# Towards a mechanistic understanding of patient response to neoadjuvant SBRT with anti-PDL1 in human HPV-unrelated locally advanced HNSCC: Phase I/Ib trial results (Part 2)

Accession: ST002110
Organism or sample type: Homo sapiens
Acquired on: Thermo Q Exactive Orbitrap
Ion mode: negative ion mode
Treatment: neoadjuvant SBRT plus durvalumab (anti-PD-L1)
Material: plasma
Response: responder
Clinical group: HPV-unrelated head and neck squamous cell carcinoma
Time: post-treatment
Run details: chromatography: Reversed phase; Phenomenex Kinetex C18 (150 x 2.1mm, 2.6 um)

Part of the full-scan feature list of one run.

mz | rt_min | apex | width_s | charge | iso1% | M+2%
108.038 | 4.03 | 1.1e4 | 3 | - | - | -
141.054 | 4.03 | 9.7e3 | 8 | - | - | -
155.946 | 4.03 | 8.3e3 | 3 | - | - | -
353.010 | 4.03 | 1.9e4 | 29 | - | - | -
119.043 | 4.03 | 1.3e4 | 22 | - | - | -
92.013 | 4.04 | 1.1e4 | 20 | - | - | -
329.030 | 4.05 | 8.6e4 | 26 | - | - | -
100.984 | 4.05 | 6.9e4 | 17 | - | - | -
505.988 | 4.05 | 6.6e4 | 16 | - | - | -
426.022 | 4.05 | 6.0e4 | 30 | - | - | -
138.909 | 4.05 | 3.7e4 | 22 | - | - | -
186.887 | 4.05 | 1.9e4 | 23 | - | - | -
210.078 | 4.05 | 1.6e4 | 17 | - | - | -
131.043 | 4.05 | 1.6e4 | 18 | - | - | -
442.017 | 4.05 | 1.6e4 | 17 | - | - | -
482.961 | 4.05 | 1.5e4 | 27 | - | - | -
122.974 | 4.05 | 1.4e4 | 21 | - | - | -
162.077 | 4.05 | 1.4e4 | 13 | - | - | -
124.058 | 4.05 | 1.3e4 | 17 | - | - | -
155.035 | 4.05 | 1.2e4 | 12 | - | - | -
178.962 | 4.05 | 1.2e4 | 12 | - | - | -
140.899 | 4.05 | 1.0e4 | 8 | - | - | -
178.858 | 4.05 | 9.6e3 | 2 | - | - | -
152.885 | 4.05 | 9.0e3 | 2 | - | - | -
199.170 | 4.05 | 8.6e3 | 5 | - | - | -
196.909 | 4.05 | 3.1e4 | 34 | - | - | -
369.982 | 4.05 | 2.1e4 | 10 | - | - | -
184.985 | 4.05 | 1.6e4 | 27 | - | - | -
140.001 | 4.05 | 1.3e4 | 24 | - | - | -
136.039 | 4.05 | 1.2e4 | 8 | - | - | -
188.938 | 4.05 | 1.1e4 | 7 | - | - | -
174.040 | 4.05 | 9.8e3 | 2 | - | - | -
634.743 | 4.05 | 9.3e3 | 2 | - | - | -
144.897 | 4.05 | 8.2e3 | 12 | - | - | -
142.982 | 4.06 | 1.3e4 | 5 | - | - | -
220.913 | 4.06 | 9.5e3 | 7 | - | - | -
215.093 | 4.07 | 9.8e3 | 5 | - | - | -
165.040 | 4.07 | 8.0e3 | 2 | - | - | -
280.989 | 4.08 | 4.2e4 | 9 | - | - | -
166.993 | 4.08 | 3.7e4 | 9 | - | - | -
248.978 | 4.08 | 1.9e4 | 20 | - | - | -
368.985 | 4.08 | 1.7e4 | 12 | - | - | -
214.073 | 4.08 | 1.6e4 | 13 | - | - | -
696.744 | 4.08 | 1.5e4 | 8 | - | - | -
113.925 | 4.08 | 1.3e4 | 17 | - | - | -
184.874 | 4.08 | 1.2e4 | 12 | - | - | -
152.082 | 4.08 | 1.2e4 | 16 | - | - | -
228.931 | 4.08 | 1.1e4 | 6 | - | - | -
93.021 | 4.08 | 1.0e4 | 21 | - | - | -
148.050 | 4.08 | 1.8e5 | 16 | - | - | -
163.061 | 4.08 | 1.2e5 | 13 | - | - | -
131.035 | 4.08 | 1.1e5 | 16 | - | - | -
141.016 | 4.08 | 9.6e4 | 11 | - | - | -
213.001 | 4.08 | 8.8e4 | 18 | - | - | -
162.066 | 4.08 | 7.4e4 | 14 | - | - | -
175.062 | 4.08 | 6.3e4 | 15 | - | - | -
133.039 | 4.08 | 5.7e4 | 20 | - | - | -
99.005 | 4.08 | 5.6e4 | 22 | - | - | -
149.046 | 4.08 | 5.5e4 | 14 | - | - | -
176.983 | 4.08 | 4.8e4 | 13 | - | - | -
135.055 | 4.08 | 4.7e4 | 15 | - | - | -
156.920 | 4.08 | 4.5e4 | 22 | - | - | -
160.050 | 4.08 | 4.5e4 | 17 | - | - | -
178.061 | 4.08 | 3.9e4 | 21 | - | - | -
74.960 | 4.08 | 3.4e4 | 14 | - | - | -
162.959 | 4.08 | 3.2e4 | 7 | - | - | -
188.887 | 4.08 | 3.1e4 | 27 | - | - | -
240.945 | 4.08 | 3.0e4 | 18 | - | - | -
174.066 | 4.08 | 2.6e4 | 12 | - | - | -
680.750 | 4.08 | 2.2e4 | 12 | - | - | -
184.915 | 4.08 | 2.2e4 | 10 | - | - | -
228.089 | 4.08 | 2.1e4 | 4 | - | - | -
178.902 | 4.08 | 2.0e4 | 5 | - | - | -
234.983 | 4.08 | 1.8e4 | 5 | - | - | -
169.051 | 4.08 | 1.8e4 | 17 | - | - | -
188.057 | 4.08 | 1.7e4 | 9 | - | - | -
146.054 | 4.08 | 1.7e4 | 14 | - | - | -
270.960 | 4.08 | 1.7e4 | 8 | - | - | -
168.077 | 4.08 | 1.6e4 | 15 | - | - | -
141.984 | 4.08 | 1.6e4 | 26 | - | - | -
191.093 | 4.08 | 1.6e4 | 15 | - | - | -
219.088 | 4.08 | 1.5e4 | 11 | - | - | -
137.071 | 4.08 | 1.5e4 | 22 | - | - | -
199.062 | 4.08 | 1.5e4 | 11 | - | - | -
163.966 | 4.08 | 1.4e4 | 9 | - | - | -
129.044 | 4.08 | 1.4e4 | 20 | - | - | -
200.057 | 4.08 | 1.3e4 | 7 | - | - | -
164.963 | 4.08 | 1.3e4 | 9 | - | - | -
181.875 | 4.08 | 1.3e4 | 5 | - | - | -
196.062 | 4.08 | 1.2e4 | 5 | - | - | -
176.057 | 4.08 | 1.2e4 | 8 | - | - | -
190.061 | 4.08 | 1.2e4 | 14 | - | - | -
169.011 | 4.08 | 1.2e4 | 10 | - | - | -
527.969 | 4.08 | 1.1e4 | 10 | - | - | -
229.084 | 4.08 | 1.0e4 | 5 | - | - | -
181.008 | 4.08 | 9.3e3 | 10 | - | - | -
158.054 | 4.08 | 8.5e3 | 4 | - | - | -
162.967 | 4.09 | 2.0e5 | 14 | - | - | -
123.055 | 4.09 | 1.6e5 | 28 | - | - | -
105.044 | 4.09 | 1.5e5 | 28 | - | - | -
102.955 | 4.09 | 1.0e5 | 11 | - | - | -
218.949 | 4.09 | 4.4e4 | 10 | - | - | -
206.897 | 4.09 | 3.7e4 | 6 | - | - | -
104.952 | 4.09 | 3.2e4 | 13 | - | - | -
92.927 | 4.09 | 2.7e4 | 13 | - | - | -
115.029 | 4.09 | 2.6e4 | 20 | - | - | -
193.072 | 4.09 | 2.3e4 | 13 | - | - | -
152.938 | 4.09 | 2.3e4 | 14 | - | - | -
116.971 | 4.09 | 2.2e4 | 7 | - | - | -
184.949 | 4.09 | 2.2e4 | 11 | - | - | -
143.035 | 4.09 | 1.9e4 | 6 | - | - | -
204.970 | 4.09 | 1.7e4 | 6 | - | - | -
194.988 | 4.09 | 1.6e4 | 4 | - | - | -
180.077 | 4.09 | 1.6e4 | 17 | - | - | -
156.954 | 4.09 | 1.5e4 | 10 | - | - | -
254.961 | 4.09 | 1.4e4 | 11 | - | - | -
141.066 | 4.09 | 1.3e4 | 20 | - | - | -
150.961 | 4.09 | 1.2e4 | 10 | - | - | -
232.083 | 4.09 | 1.1e4 | 11 | - | - | -
151.069 | 4.09 | 9.5e3 | 4 | - | - | -
108.038 | 4.09 | 9.3e3 | 3 | - | - | -
200.836 | 4.09 | 8.6e3 | 3 | - | - | -
134.972 | 4.10 | 8.8e4 | 13 | - | - | -
190.954 | 4.10 | 4.2e4 | 8 | - | - | -
164.956 | 4.10 | 3.6e4 | 16 | - | - | -
115.006 | 4.10 | 3.4e4 | 24 | - | - | -
96.976 | 4.10 | 2.9e4 | 21 | - | - | -
218.963 | 4.10 | 2.3e4 | 34 | - | - | -
94.924 | 4.10 | 2.0e4 | 12 | - | - | -
174.886 | 4.10 | 1.9e4 | 21 | - | - | -
101.932 | 4.10 | 1.7e4 | 15 | - | - | -
180.925 | 4.10 | 1.7e4 | 7 | - | - | -
145.922 | 4.10 | 1.5e4 | 10 | - | - | -
351.012 | 4.10 | 1.4e4 | 6 | - | - | -
128.979 | 4.10 | 1.4e4 | 9 | - | - | -
154.927 | 4.10 | 1.3e4 | 21 | - | - | -
76.957 | 4.10 | 1.3e4 | 19 | - | - | -
144.922 | 4.10 | 1.0e5 | 17 | - | - | -
152.977 | 4.10 | 8.9e4 | 9 | - | - | -
259.007 | 4.10 | 2.9e4 | 12 | - | - | -
208.920 | 4.10 | 1.7e4 | 7 | - | - | -
128.003 | 4.10 | 1.3e4 | 10 | - | - | -
139.061 | 4.10 | 1.1e4 | 11 | - | - | -
203.056 | 4.10 | 1.1e4 | 15 | - | - | -
154.935 | 4.10 | 1.0e4 | 12 | - | - | -
207.088 | 4.10 | 9.6e3 | 10 | - | - | -
634.743 | 4.10 | 8.6e3 | 3 | - | - | -
88.039 | 4.10 | 8.4e3 | 6 | - | - | -
128.958 | 4.11 | 2.4e4 | 12 | - | - | -
180.972 | 4.11 | 2.4e4 | 9 | - | - | -
232.965 | 4.11 | 1.8e4 | 8 | - | - | -
157.011 | 4.11 | 1.5e4 | 15 | - | - | -
108.044 | 4.11 | 1.3e4 | 22 | - | - | -
217.072 | 4.11 | 1.1e4 | 14 | - | - | -
149.054 | 4.12 | 1.3e4 | 18 | - | - | -
181.072 | 4.14 | 1.0e4 | 14 | - | - | -
151.069 | 4.14 | 9.5e3 | 5 | - | - | -
174.946 | 4.15 | 2.7e4 | 36 | - | - | -
151.061 | 4.15 | 2.0e4 | 19 | - | - | -
158.035 | 4.15 | 1.7e4 | 11 | - | - | -
137.054 | 4.15 | 1.5e4 | 14 | - | - | -
192.077 | 4.15 | 1.3e4 | 15 | - | - | -
112.050 | 4.15 | 1.2e4 | 16 | - | - | -
142.982 | 4.15 | 1.2e4 | 14 | - | - | -
163.050 | 4.15 | 1.0e4 | 8 | - | - | -
165.055 | 4.15 | 7.8e3 | 5 | - | - | -
126.066 | 4.15 | 7.2e3 | 5 | - | - | -
153.066 | 4.16 | 1.5e4 | 19 | - | - | -
130.956 | 4.16 | 1.1e4 | 18 | - | - | -
161.046 | 4.17 | 3.8e4 | 19 | - | - | -
218.068 | 4.17 | 1.1e4 | 8 | - | - | -
209.067 | 4.17 | 8.5e3 | 11 | - | - | -
200.057 | 4.17 | 7.8e3 | 2 | - | - | -
163.889 | 4.17 | 7.2e3 | 4 | - | - | -
166.061 | 4.18 | 4.2e4 | 19 | - | - | -
191.056 | 4.18 | 2.2e4 | 21 | - | - | -
194.939 | 4.18 | 1.4e4 | 17 | - | - | -
238.833 | 4.18 | 7.5e4 | 22 | - | - | -
231.937 | 4.18 | 4.3e4 | 19 | - | - | -
94.028 | 4.18 | 4.1e4 | 22 | - | - | -
151.050 | 4.18 | 3.5e4 | 23 | - | - | -
402.995 | 4.18 | 2.2e4 | 36 | - | - | -
176.046 | 4.18 | 1.9e4 | 18 | - | - | -
135.038 | 4.18 | 1.4e4 | 21 | - | - | -
398.849 | 4.18 | 1.2e4 | 7 | - | - | -
196.072 | 4.18 | 1.1e4 | 14 | - | - | -
142.061 | 4.18 | 9.2e3 | 5 | - | - | -
220.083 | 4.18 | 9.1e3 | 7 | - | - | -
330.033 | 4.18 | 7.9e3 | 6 | - | - | -
285.989 | 4.18 | 7.8e3 | 4 | - | - | -
111.038 | 4.20 | 7.6e3 | 10 | - | - | -
264.952 | 4.23 | 8.7e3 | 21 | - | - | -
117.019 | 4.24 | 1.2e4 | 17 | - | - | -
527.969 | 4.24 | 6.7e3 | 6 | - | - | -
253.866 | 4.25 | 1.5e4 | 23 | - | - | -
338.795 | 4.26 | 1.2e4 | 21 | - | - | -
88.039 | 4.28 | 7.8e3 | 4 | - | - | -
129.018 | 4.28 | 1.5e4 | 11 | - | - | -
338.988 | 4.28 | 1.5e4 | 29 | - | - | -
250.867 | 4.28 | 1.2e4 | 18 | - | - | -
85.039 | 4.28 | 1.2e4 | 21 | - | - | -
272.861 | 4.28 | 8.4e3 | 21 | - | - | -
190.928 | 4.28 | 7.5e3 | 13 | - | - | -
111.044 | 4.28 | 7.1e3 | 4 | - | - | -
183.946 | 4.28 | 6.5e3 | 16 | - | - | -
256.865 | 4.29 | 2.1e4 | 21 | - | - | -
254.865 | 4.29 | 1.5e4 | 25 | - | - | -
294.831 | 4.29 | 1.4e4 | 13 | - | - | -
337.796 | 4.29 | 8.8e3 | 22 | - | - | -
131.045 | 4.29 | 8.6e3 | 7 | - | - | -
252.865 | 4.29 | 8.4e3 | 24 | - | - | -
206.905 | 4.29 | 6.8e3 | 6 | - | - | -
96.983 | 4.29 | 6.8e3 | 5 | - | - | -
323.028 | 4.29 | 6.5e3 | 8 | - | - | -
334.797 | 4.29 | 6.2e3 | 14 | - | - | -
155.946 | 4.32 | 9.3e3 | 18 | - | - | -
200.858 | 4.32 | 8.1e3 | 31 | - | - | -
255.866 | 4.32 | 7.8e3 | 29 | - | - | -
106.015 | 4.32 | 6.4e3 | 3 | - | - | -
183.933 | 4.32 | 6.1e3 | 8 | - | - | -
163.025 | 4.32 | 6.0e3 | 12 | - | - | -
126.038 | 4.32 | 5.7e3 | 5 | - | - | -
166.025 | 4.33 | 6.1e3 | 9 | - | - | -
124.003 | 4.34 | 4.9e3 | 9 | - | - | -
100.014 | 4.35 | 6.4e3 | 5 | - | - | -
102.008 | 4.35 | 5.6e3 | 3 | - | - | -
147.030 | 4.36 | 1.5e4 | 20 | - | - | -
88.039 | 4.36 | 6.4e3 | 15 | - | - | -
136.897 | 4.36 | 1.3e4 | 6 | - | - | -
98.011 | 4.37 | 7.6e3 | 8 | - | - | -
121.014 | 4.37 | 6.3e3 | 4 | - | - | -
133.998 | 4.37 | 5.6e3 | 4 | - | - | -
113.059 | 4.38 | 8.8e3 | 8 | - | - | -
133.922 | 4.38 | 8.6e3 | 15 | - | - | -
172.062 | 4.38 | 7.0e3 | 3 | - | - | -
161.937 | 4.38 | 6.7e3 | 7 | - | - | -
266.862 | 4.38 | 6.5e3 | 17 | - | - | -
128.009 | 4.38 | 6.4e3 | 6 | - | - | -
134.046 | 4.38 | 6.1e3 | 4 | - | - | -
209.067 | 4.38 | 4.9e3 | 6 | - | - | -
96.976 | 4.39 | 2.1e4 | 11 | - | - | -
198.953 | 4.39 | 1.8e4 | 38 | - | - | -
216.900 | 4.39 | 7.6e3 | 11 | - | - | -
174.933 | 4.39 | 7.0e3 | 3 | - | - | -
136.971 | 4.39 | 6.9e3 | 14 | - | - | -
211.921 | 4.39 | 6.7e3 | 10 | - | - | -
161.082 | 4.39 | 6.3e3 | 4 | - | - | -
180.077 | 4.39 | 5.6e3 | 12 | - | - | -
131.045 | 4.41 | 8.4e3 | 4 | - | - | -
115.002 | 4.41 | 7.3e3 | 2 | - | - | -
270.860 | 4.42 | 7.0e3 | 9 | - | - | -
175.888 | 4.42 | 5.4e3 | 10 | - | - | -
196.072 | 4.42 | 4.6e3 | 2 | - | - | -
118.941 | 4.43 | 6.3e3 | 16 | - | - | -
107.037 | 4.43 | 6.1e3 | 7 | - | - | -
214.859 | 4.43 | 5.4e3 | 3 | - | - | -
125.023 | 4.43 | 5.0e3 | 4 | - | - | -
330.034 | 4.44 | 5.6e3 | 7 | - | - | -
96.983 | 4.44 | 5.0e3 | 6 | - | - | -
208.848 | 4.45 | 7.0e3 | 13 | - | - | -
121.014 | 4.45 | 6.2e3 | 3 | - | - | -
325.818 | 4.45 | 5.4e3 | 4 | - | - | -
93.019 | 4.46 | 5.3e3 | 9 | - | - | -
143.898 | 4.47 | 4.6e3 | 3 | - | - | -
98.011 | 4.48 | 9.7e3 | 14 | - | - | -
179.859 | 4.48 | 7.4e3 | 41 | - | - | -
100.014 | 4.48 | 6.8e3 | 12 | - | - | -
154.927 | 4.48 | 6.1e3 | 5 | - | - | -
172.889 | 4.48 | 5.9e3 | 5 | - | - | -
369.983 | 4.48 | 5.1e3 | 5 | - | - | -
126.038 | 4.48 | 4.9e3 | 4 | - | - | -
196.072 | 4.48 | 4.6e3 | 3 | - | - | -
149.054 | 4.49 | 5.5e3 | 3 | - | - | -
98.043 | 4.49 | 4.8e3 | 10 | - | - | -
134.046 | 4.49 | 5.6e3 | 4 | - | - | -
526.761 | 4.49 | 4.8e3 | 3 | - | - | -
183.933 | 4.49 | 4.7e3 | 9 | - | - | -
339.796 | 4.49 | 4.1e3 | 6 | - | - | -
136.897 | 4.50 | 1.2e4 | 3 | - | - | -
199.170 | 4.50 | 6.5e3 | 12 | - | - | -
135.038 | 4.50 | 5.6e3 | 5 | - | - | -
270.860 | 4.50 | 5.3e3 | 4 | - | - | -
129.988 | 4.50 | 4.9e3 | 4 | - | - | -
227.830 | 4.50 | 4.9e3 | 6 | - | - | -
156.056 | 4.50 | 4.5e3 | 3 | - | - | -
351.997 | 4.52 | 4.8e3 | 5 | - | - | -
131.045 | 4.53 | 9.4e3 | 14 | - | - | -
121.059 | 4.53 | 5.0e3 | 11 | - | - | -
111.038 | 4.54 | 6.1e3 | 7 | - | - | -
114.988 | 4.55 | 5.4e3 | 28 | - | - | -
173.056 | 4.55 | 4.5e3 | 3 | - | - | -
201.077 | 4.55 | 4.2e3 | 6 | - | - | -
83.995 | 4.57 | 4.0e3 | 4 | - | - | -
293.943 | 4.58 | 4.5e3 | 2 | - | - | -
192.853 | 4.60 | 5.2e3 | 4 | - | - | -
93.044 | 4.60 | 4.8e3 | 6 | - | - | -
156.056 | 4.61 | 4.7e3 | 4 | - | - | -
129.018 | 4.61 | 1.2e4 | 12 | - | - | -
115.002 | 4.61 | 8.2e3 | 15 | - | - | -
214.851 | 4.61 | 7.3e3 | 4 | - | - | -
76.957 | 4.61 | 6.4e3 | 14 | - | - | -
68.994 | 4.61 | 6.0e3 | 10 | - | - | -
182.856 | 4.61 | 5.2e3 | 5 | - | - | -
157.024 | 4.62 | 5.0e3 | 9 | - | - | -
145.061 | 4.62 | 4.6e3 | 6 | - | - | -
184.949 | 4.63 | 5.1e3 | 23 | - | - | -
136.897 | 4.64 | 9.5e3 | 3 | - | - | -
154.927 | 4.64 | 6.7e3 | 12 | - | - | -
116.070 | 4.64 | 6.7e3 | 6 | - | - | -
105.029 | 4.64 | 6.3e3 | 8 | - | - | -
87.027 | 4.64 | 5.9e3 | 14 | - | - | -
290.775 | 4.64 | 5.9e3 | 3 | - | - | -
137.071 | 4.64 | 5.4e3 | 4 | - | - | -
129.988 | 4.64 | 5.3e3 | 7 | - | - | -
164.082 | 4.64 | 5.0e3 | 6 | - | - | -
230.916 | 4.64 | 4.8e3 | 5 | - | - | -
88.987 | 4.65 | 1.1e5 | 19 | - | - | -
143.914 | 4.65 | 7.6e3 | 16 | - | - | -
143.035 | 4.65 | 7.0e3 | 18 | - | - | -
172.917 | 4.65 | 5.1e3 | 12 | - | - | -
90.932 | 4.65 | 4.7e3 | 5 | - | - | -
337.796 | 4.65 | 4.4e3 | 3 | - | - | -
176.887 | 4.66 | 5.8e3 | 8 | - | - | -
158.046 | 4.66 | 5.3e3 | 5 | - | - | -
173.056 | 4.66 | 5.2e3 | 4 | - | - | -
116.042 | 4.66 | 4.9e3 | 19 | - | - | -
92.013 | 4.66 | 4.9e3 | 6 | - | - | -
152.034 | 4.66 | 4.6e3 | 16 | - | - | -
246.939 | 4.66 | 7.8e3 | 23 | - | - | -
325.818 | 4.66 | 6.2e3 | 9 | - | - | -
190.855 | 4.66 | 6.1e3 | 8 | - | - | -
248.978 | 4.66 | 5.4e3 | 2 | - | - | -
232.921 | 4.66 | 5.3e3 | 13 | - | - | -
338.795 | 4.66 | 5.1e3 | 3 | - | - | -
184.915 | 4.66 | 5.0e3 | 6 | - | - | -
203.056 | 4.66 | 4.9e3 | 4 | - | - | -
209.067 | 4.66 | 4.9e3 | 7 | - | - | -
221.067 | 4.66 | 4.7e3 | 6 | - | - | -
126.935 | 4.67 | 5.1e3 | 7 | - | - | -
186.077 | 4.67 | 4.8e3 | 4 | - | - | -
227.830 | 4.68 | 5.4e3 | 7 | - | - | -
171.040 | 4.68 | 5.4e3 | 4 | - | - | -
112.026 | 4.69 | 5.4e3 | 10 | - | - | -
79.016 | 4.70 | 7.2e3 | 4 | - | - | -
148.014 | 4.71 | 6.6e3 | 28 | - | - | -
121.014 | 4.71 | 5.5e3 | 7 | - | - | -
133.998 | 4.71 | 5.0e3 | 12 | - | - | -
133.922 | 4.72 | 7.3e3 | 25 | - | - | -
130.086 | 4.72 | 4.7e3 | 8 | - | - | -
259.007 | 4.72 | 4.6e3 | 5 | - | - | -
115.002 | 4.73 | 6.4e3 | 8 | - | - | -
180.077 | 4.73 | 5.5e3 | 5 | - | - | -
98.043 | 4.73 | 5.4e3 | 5 | - | - | -
351.997 | 4.73 | 4.7e3 | 5 | - | - | -
165.077 | 4.73 | 4.3e3 | 5 | - | - | -
163.025 | 4.74 | 5.4e3 | 11 | - | - | -
201.077 | 4.74 | 4.7e3 | 6 | - | - | -
293.943 | 4.75 | 5.8e3 | 8 | - | - | -
135.066 | 4.75 | 5.3e3 | 12 | - | - | -
140.070 | 4.75 | 4.4e3 | 3 | - | - | -
149.054 | 4.75 | 4.4e3 | 6 | - | - | -
93.044 | 4.75 | 6.0e3 | 7 | - | - | -
147.019 | 4.75 | 5.2e3 | 9 | - | - | -
124.058 | 4.75 | 4.5e3 | 3 | - | - | -
117.019 | 4.77 | 7.3e3 | 3 | - | - | -
79.016 | 4.78 | 6.1e3 | 2 | - | - | -
106.016 | 4.78 | 5.3e3 | 3 | - | - | -
141.019 | 4.79 | 5.0e3 | 6 | - | - | -
129.018 | 4.81 | 1.0e4 | 10 | - | - | -
176.887 | 4.81 | 5.3e3 | 8 | - | - | -
137.071 | 4.81 | 5.3e3 | 4 | - | - | -
227.830 | 4.81 | 5.1e3 | 7 | - | - | -
290.776 | 4.81 | 4.7e3 | 6 | - | - | -
146.897 | 4.82 | 5.2e3 | 13 | - | - | -
264.952 | 4.82 | 3.8e3 | 6 | - | - | -
293.943 | 4.83 | 8.2e3 | 3 | - | - | -
242.825 | 4.83 | 5.7e3 | 6 | - | - | -
294.812 | 4.83 | 5.5e3 | 11 | - | - | -
203.057 | 4.83 | 5.4e3 | 5 | - | - | -
239.077 | 4.83 | 5.3e3 | 9 | - | - | -
185.056 | 4.83 | 5.2e3 | 4 | - | - | -
116.070 | 4.83 | 5.2e3 | 5 | - | - | -
192.853 | 4.83 | 5.1e3 | 4 | - | - | -
139.039 | 4.83 | 4.9e3 | 3 | - | - | -
196.072 | 4.83 | 4.7e3 | 3 | - | - | -
323.028 | 4.85 | 6.0e3 | 24 | - | - | -
183.066 | 4.85 | 5.0e3 | 6 | - | - | -
129.018 | 4.86 | 1.0e4 | 6 | - | - | -
442.016 | 4.86 | 7.4e3 | 11 | - | - | -
115.002 | 4.86 | 5.8e3 | 6 | - | - | -
93.019 | 4.86 | 4.8e3 | 3 | - | - | -
221.121 | 4.87 | 4.0e3 | 3 | - | - | -
190.954 | 4.91 | 4.5e3 | 3 | - | - | -
83.995 | 4.92 | 5.6e3 | 6 | - | - | -
143.008 | 4.92 | 4.3e3 | 7 | - | - | -
152.034 | 4.93 | 7.6e3 | 3 | - | - | -
180.077 | 4.93 | 5.1e3 | 11 | - | - | -
185.056 | 4.93 | 4.6e3 | 4 | - | - | -
241.217 | 4.94 | 5.5e3 | 5 | - | - | -
